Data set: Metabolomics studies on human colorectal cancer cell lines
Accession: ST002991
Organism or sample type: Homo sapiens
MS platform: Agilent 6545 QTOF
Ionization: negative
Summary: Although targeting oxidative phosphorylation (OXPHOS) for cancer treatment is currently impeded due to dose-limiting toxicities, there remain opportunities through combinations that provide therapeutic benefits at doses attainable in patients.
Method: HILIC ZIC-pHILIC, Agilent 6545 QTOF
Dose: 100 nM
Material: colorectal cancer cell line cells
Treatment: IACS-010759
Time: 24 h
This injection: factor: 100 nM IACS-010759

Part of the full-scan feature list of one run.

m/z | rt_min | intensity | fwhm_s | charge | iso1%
297.167 | 5.40 | 3.4e3 | 10 | - | -
250.977 | 5.40 | 2.5e3 | 22 | - | -
257.101 | 5.40 | 2.1e3 | 32 | - | -
220.065 | 5.42 | 2.0e3 | 16 | - | -
189.036 | 5.42 | 2.0e3 | 5 | - | -
603.987 | 5.44 | 2.5e3 | 5 | - | -
228.161 | 5.44 | 2.5e3 | 6 | - | -
95.981 | 5.44 | 2.0e3 | 49 | - | -
244.102 | 5.45 | 3.6e3 | 55 | - | -
244.082 | 5.46 | 7.1e3 | 57 | - | -
173.045 | 5.48 | 3.9e3 | 49 | - | -
186.113 | 5.52 | 3.3e3 | 25 | - | -
172.958 | 5.53 | 3.5e3 | 41 | - | -
122.982 | 5.53 | 2.0e3 | 71 | - | -
190.054 | 5.54 | 9.6e3 | 30 | - | -
281.003 | 5.54 | 2.9e3 | 7 | - | -
188.939 | 5.55 | 2.5e3 | 66 | - | -
190.071 | 5.56 | 5.1e3 | 33 | - | -
293.196 | 5.58 | 2.2e3 | 14 | - | -
189.035 | 5.60 | 2.3e3 | 5 | - | -
257.085 | 5.62 | 2.1e3 | 7 | - | -
281.002 | 5.64 | 2.4e3 | 14 | - | -
544.993 | 5.64 | 2.3e3 | 7 | - | -
471.965 | 5.64 | 2.2e3 | 11 | - | -
560.899 | 5.65 | 4.5e3 | 5 | - | -
603.988 | 5.67 | 2.5e3 | 9 | - | -
418.099 | 5.69 | 4.0e3 | 15 | - | -
391.096 | 5.70 | 2.0e3 | 9 | - | -
166.070 | 5.71 | 2.2e3 | 91 | - | -
329.114 | 5.72 | 2.0e3 | 22 | - | -
60.010 | 5.73 | 2.0e3 | 41 | - | -
354.052 | 5.75 | 5.8e3 | 43 | - | -
258.940 | 5.78 | 2.2e3 | 12 | - | -
560.899 | 5.80 | 4.3e3 | 3 | - | -
544.992 | 5.81 | 2.7e3 | 9 | - | -
208.025 | 5.81 | 2.0e3 | 47 | - | -
164.035 | 5.82 | 3.3e3 | 74 | - | -
252.034 | 5.86 | 8.6e3 | 72 | - | -
494.993 | 5.86 | 3.0e3 | 11 | - | -
603.985 | 5.86 | 2.6e3 | 7 | - | -
108.997 | 5.86 | 2.4e3 | 18 | - | -
253.017 | 5.87 | 2.8e3 | 73 | - | -
293.197 | 5.88 | 2.4e3 | 6 | - | -
471.966 | 5.91 | 2.5e3 | 9 | - | -
60.010 | 5.91 | 2.0e3 | 12 | - | -
357.931 | 5.92 | 2.0e3 | 3 | - | -
494.995 | 5.96 | 3.0e3 | 5 | - | -
196.045 | 5.96 | 2.8e3 | 17 | - | -
171.066 | 5.98 | 3.5e3 | 48 | - | -
250.980 | 5.98 | 2.8e3 | 7 | - | -
434.123 | 5.98 | 2.2e3 | 18 | - | -
603.987 | 6.01 | 2.8e3 | 8 | - | -
716.553 | 6.01 | 2.5e3 | 3 | - | -
250.976 | 6.05 | 2.9e3 | 32 | - | -
560.900 | 6.08 | 4.2e3 | 31 | - | -
373.104 | 6.08 | 2.2e3 | 31 | - | -
247.453 | 6.14 | 4.4e3 | 11 | - | -
790.535 | 6.14 | 2.1e3 | 74 | - | -
416.111 | 6.15 | 3.6e3 | 5 | - | -
176.040 | 6.16 | 2.3e3 | 4 | - | -
357.931 | 6.17 | 2.1e3 | 32 | - | -
352.098 | 6.19 | 6.0e3 | 21 | - | -
444.996 | 6.19 | 3.3e3 | 5 | - | -
544.993 | 6.19 | 2.8e3 | 6 | - | -
195.005 | 6.19 | 2.5e3 | 41 | - | -
76.981 | 6.19 | 2.5e3 | 89 | - | -
347.103 | 6.19 | 2.3e3 | 85 | - | -
95.980 | 6.20 | 2.1e3 | 16 | - | -
471.966 | 6.22 | 3.5e3 | 5 | - | -
189.031 | 6.22 | 3.0e3 | 99 | - | -
821.605 | 6.22 | 2.9e3 | 5 | - | -
297.172 | 6.24 | 2.6e3 | 34 | - | -
594.990 | 6.25 | 2.5e3 | 24 | - | -
391.093 | 6.25 | 2.3e3 | 70 | - | -
436.087 | 6.26 | 6.3e3 | 99 | - | -
98.956 | 6.26 | 2.9e3 | 88 | - | -
258.941 | 6.26 | 2.4e3 | 28 | - | -
120.053 | 6.28 | 5.2e3 | 7 | - | -
716.552 | 6.28 | 2.1e3 | 4 | - | -
436.110 | 6.29 | 2.6e3 | 3 | - | -
233.039 | 6.31 | 2.7e3 | 53 | - | -
331.001 | 6.34 | 2.3e3 | 20 | - | -
344.041 | 6.34 | 2.0e3 | 55 | - | -
352.098 | 6.35 | 7.5e3 | 7 | - | -
694.984 | 6.36 | 2.3e3 | 7 | - | -
419.079 | 6.36 | 2.0e3 | 73 | - | -
120.053 | 6.37 | 5.5e3 | 8 | - | -
293.196 | 6.37 | 3.2e3 | 25 | - | -
764.543 | 6.39 | 2.2e3 | 5 | - | -
281.248 | 6.40 | 2.1e3 | 43 | - | -
544.992 | 6.42 | 3.0e3 | 7 | - | -
84.020 | 6.42 | 2.0e3 | 9 | - | -
494.994 | 6.43 | 3.5e3 | 8 | - | -
281.003 | 6.43 | 3.0e3 | 32 | - | -
594.991 | 6.45 | 2.2e3 | 3 | - | -
146.040 | 6.49 | 3.3e3 | 227 | - | -
444.996 | 6.50 | 3.7e3 | 11 | - | -
764.557 | 6.51 | 2.3e3 | 9 | - | -
391.094 | 6.52 | 2.5e3 | 44 | - | -
247.460 | 6.53 | 4.7e3 | 14 | - | -
